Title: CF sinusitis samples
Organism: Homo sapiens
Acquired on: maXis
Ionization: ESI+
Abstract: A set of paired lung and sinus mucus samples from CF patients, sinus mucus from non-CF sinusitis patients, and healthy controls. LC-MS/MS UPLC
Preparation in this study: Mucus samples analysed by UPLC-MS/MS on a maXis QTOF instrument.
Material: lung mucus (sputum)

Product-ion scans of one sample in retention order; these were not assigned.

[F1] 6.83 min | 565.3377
strong (>30%): 565.339
medium (5-30%): 158.972 218.942 234.132 237.111 277.183 296.042 311.163 312.913 368.881 402.849 442.498 446.433 446.804 448.286 459.216 460.443 462.996 475.776 480.480 495.245 499.106 506.361 518.344 520.262 534.241 562.412 563.407

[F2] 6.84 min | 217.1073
strong (>30%): 116.931 128.983 140.962 155.885 159.042 162.956 165.010 170.961 190.968 194.910 212.921
medium (5-30%): 105.945 156.938

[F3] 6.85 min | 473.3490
strong (>30%): 473.349
medium (5-30%): 152.952 161.964 200.065 215.057 236.049 290.897 314.091 317.075 321.114 327.886 364.236 375.878 379.084 388.284 419.275 428.852 443.185 443.248
weak (<5%): 172.954 201.046 224.922 301.149 372.876 393.904 394.809 444.715 450.762

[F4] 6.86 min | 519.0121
strong (>30%): 135.001 195.007 245.087 270.312 282.156 338.207 340.704 350.904 374.853 382.860 385.186 397.856 424.491 436.806 442.488 448.829 448.859 451.502 455.966 459.287 461.221 475.251 477.079 479.085 498.496 499.021 508.002 517.376

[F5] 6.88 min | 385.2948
strong (>30%): 385.295
medium (5-30%): 125.000 140.924 154.952 162.954 163.013 171.034 212.929 219.101 252.890 262.084 268.952 270.151 275.810 279.920 295.193 300.907 302.906 313.206 314.212 323.221 332.226 332.899 341.241 349.187 350.389 364.244 370.216

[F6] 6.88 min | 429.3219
strong (>30%): 429.321
medium (5-30%): 156.139 157.140 184.079 185.047 204.947 232.889 255.998 272.880 295.217 301.895 310.921 312.918 313.209 318.849 322.117 322.903 324.331 325.328 330.858 330.949 333.404 352.866 373.882 375.882 404.345 405.161 422.881

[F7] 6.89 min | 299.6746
strong (>30%): 93.073 104.107 112.993 118.922 131.007 136.935 152.903 163.022 167.044 181.021 184.078 187.189 198.982 200.997 208.014 210.968 212.922 216.923 232.925 237.967 240.101 241.941 242.935 246.047 260.903 272.916 277.154 282.092

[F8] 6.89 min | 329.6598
strong (>30%): 104.107 107.970 116.987 127.006 136.013 139.033 149.038 158.047 158.062 161.051 167.041 184.074 185.076 205.018 224.111 228.981 244.028 249.911 251.910 253.131 261.141 270.315 277.094 278.298 294.104 312.036 312.921 314.031

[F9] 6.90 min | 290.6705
strong (>30%): 104.109 121.102 124.978 158.006 161.919 169.040 180.019 184.077 185.076 198.915 214.911 215.054 224.898 230.000 230.940 231.927 232.925 235.933 240.031 253.131 253.929 258.913 263.154 266.929 267.066 276.922 277.104 288.932

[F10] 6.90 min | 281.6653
strong (>30%): 101.952 112.992 121.023 136.932 149.030 149.134 165.010 184.072 192.953 198.965 216.894 220.993 222.181 224.108 226.015 228.982 231.930 240.105 258.913 260.919 261.147 269.919
medium (5-30%): 174.965 185.903 188.960 201.943 204.915 236.125

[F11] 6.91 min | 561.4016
strong (>30%): 561.403
medium (5-30%): 104.106 220.940 221.153 241.922 280.937 295.200 331.228 332.885 352.869 390.286 418.224 423.204 433.195 442.992 450.813 451.485 459.159 472.318 475.216 479.329 496.774 498.093 507.509 510.018 528.754 548.545 558.363

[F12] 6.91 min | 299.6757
strong (>30%): 104.107 109.100 121.104 125.000 133.104 158.037 180.957 184.072 185.131 189.171 192.960 193.075 203.914 205.044 212.921 221.926 222.956 229.123 234.908 236.982 241.003 252.928 257.069 257.935 258.289 264.907 294.975 296.066

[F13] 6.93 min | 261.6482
strong (>30%): 106.961 136.931 153.953 162.015 164.969 178.989 180.946 182.992 192.959 193.977 196.907 198.960 200.930 208.975 210.958 214.914 218.938 227.064 227.988 236.948 237.947 239.908 241.115 254.957
medium (5-30%): 152.947 174.970 177.091 244.215

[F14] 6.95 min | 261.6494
strong (>30%): 116.944 119.952 124.976 131.004 156.961 162.939 174.918 180.954 184.930 192.937 198.954 201.926 214.944 218.937 222.944 230.124 236.951 239.942 249.100
medium (5-30%): 136.930 162.007 162.976 204.895 212.938 221.147 238.954 254.970 260.138

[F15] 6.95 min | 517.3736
strong (>30%): 517.379
medium (5-30%): 206.926 211.095 247.169 268.880 295.200 296.337 313.319 322.878 330.855 334.859 336.935 337.256 340.102 340.822 340.903 350.911 351.396 370.856 376.457 386.474 388.849 420.392 423.864 433.013 444.015 492.834 514.409

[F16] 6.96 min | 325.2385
strong (>30%): 104.107 128.990 184.076 186.223 187.224 195.970 202.906 210.881 213.889 220.931 226.917 234.940 244.925 252.944 262.938 264.897 280.945 291.903 300.900
medium (5-30%): 139.012 193.150 214.008 239.933 311.156

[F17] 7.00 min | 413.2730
strong (>30%): 140.955 141.042 162.951 228.975 252.153 252.950 264.279 316.848 319.193 332.862 337.228 338.207 339.893 345.211 350.982 352.882 357.861 360.263 370.886 371.899 372.898
medium (5-30%): 210.971 233.071 272.880 281.004 293.053 359.244 408.915

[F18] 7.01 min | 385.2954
strong (>30%): 385.297
medium (5-30%): 169.128 172.952 180.957 182.030 183.062 224.907 263.888 267.883 270.321 270.826 273.857 282.862 288.925 293.916 295.193 296.208 297.911 310.925 313.883 330.225 332.896 336.862 339.130 339.391 352.875 355.223 364.867

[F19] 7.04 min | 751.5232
strong (>30%): 751.522
medium (5-30%): 129.062 178.003 185.093 189.100 290.151 365.141 365.278 389.363 395.197 491.775 535.838 572.731 577.232 598.754 606.538 608.783 610.262 615.811 622.728 644.020 644.728 650.181 666.835 670.247 671.123 748.534 749.503

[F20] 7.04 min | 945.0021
strong (>30%): 329.184 570.381 570.904 571.280 604.739 605.606 630.296 711.027 763.610 771.003 771.804 781.738 806.679 830.651 834.677 843.289 852.671 916.963 920.015 923.477 926.897 945.012
medium (5-30%): 280.134 866.635

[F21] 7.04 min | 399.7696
strong (>30%): 188.916 189.168 214.911 236.912 259.150 265.254 281.882 283.267 295.874 299.969 306.913 308.194 310.315 316.912 319.187 321.214 321.292 331.215 331.887 336.869 337.220 358.897 359.214 359.867 360.858 363.333 379.894 397.287

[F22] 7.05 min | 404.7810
strong (>30%): 268.156 295.195 297.177 301.888 313.210 322.174 328.372 331.189 331.220 337.207
medium (5-30%): 162.946 198.968 250.897 264.904 292.901 296.206 303.169 323.225 325.203 332.224 332.732 338.207 341.252 360.252 365.872 367.204 385.297 390.794

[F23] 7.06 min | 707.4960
strong (>30%): 184.075 707.497
medium (5-30%): 107.966 185.080 246.116 248.055 276.955 464.960 495.449 508.846 509.820 528.799 554.737 574.734 579.998 584.912 585.740 608.798 659.174 703.099
weak (<5%): 124.998 247.025 258.113 345.241 379.987 400.823 563.534 646.012

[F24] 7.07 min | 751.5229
strong (>30%): 751.525
medium (5-30%): 105.108 129.047 164.012 184.074 339.304 361.265 362.275 364.293 387.284 388.292 419.185 439.226 475.255 478.338 479.268 547.366 606.551 606.688 609.270 612.216 613.546 635.689 655.383 672.118 708.508 709.186 713.714

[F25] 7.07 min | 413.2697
strong (>30%): 125.000 181.107 190.182 228.978 271.842 274.895 292.910 297.231 300.086 311.286 314.345 320.907 322.227 323.235 334.991 337.211 339.217 344.864 345.212 368.885 370.896
medium (5-30%): 184.073 246.959 333.139 338.141 349.831 351.862 372.879

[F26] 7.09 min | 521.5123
strong (>30%): 174.087 184.073 249.260 289.169 332.257 339.152 339.295 345.108 350.930 366.256 383.760 395.482 404.888 424.991 426.979 433.046 441.828 442.493 452.501 458.813 478.811 480.485 489.482 498.505 500.160 500.819 507.500 515.552

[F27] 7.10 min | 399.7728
strong (>30%): 283.136 292.189 321.203 337.216 339.219 341.228 345.079 355.088
medium (5-30%): 132.990 172.118 179.973 184.076 213.150 239.243 276.928 282.865 284.873 295.193 304.904 305.095 311.898 321.374 331.209 341.303 374.279 379.111 380.274 381.230

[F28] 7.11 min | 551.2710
strong (>30%): 210.967 228.983 368.988 477.232 478.241 495.244 551.268
medium (5-30%): 133.088 136.955 179.971 192.958 225.110 241.913 285.008 310.960 329.961 344.092 363.105 368.885 386.916 426.790 435.729 435.862 437.734 459.222 459.712 478.454 495.303

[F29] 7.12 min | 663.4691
strong (>30%): 663.467
medium (5-30%): 104.105 184.076 185.076 202.988 214.932 273.149 299.259 301.101 341.307 347.271 414.261 414.833 460.875 493.524 513.223 522.289 531.163 535.299 551.263 558.758 564.006 571.246 573.236 589.228 590.001 602.539 616.320

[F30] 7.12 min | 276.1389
strong (>30%): 134.945 136.932 154.942 195.967 225.917 228.982 246.994
medium (5-30%): 102.971 135.944 152.952 154.960 170.974 172.953 174.957 179.005 180.947 192.952 209.923 210.970 212.925 221.935 222.998 230.925 230.955 236.954 241.000 252.944 269.935
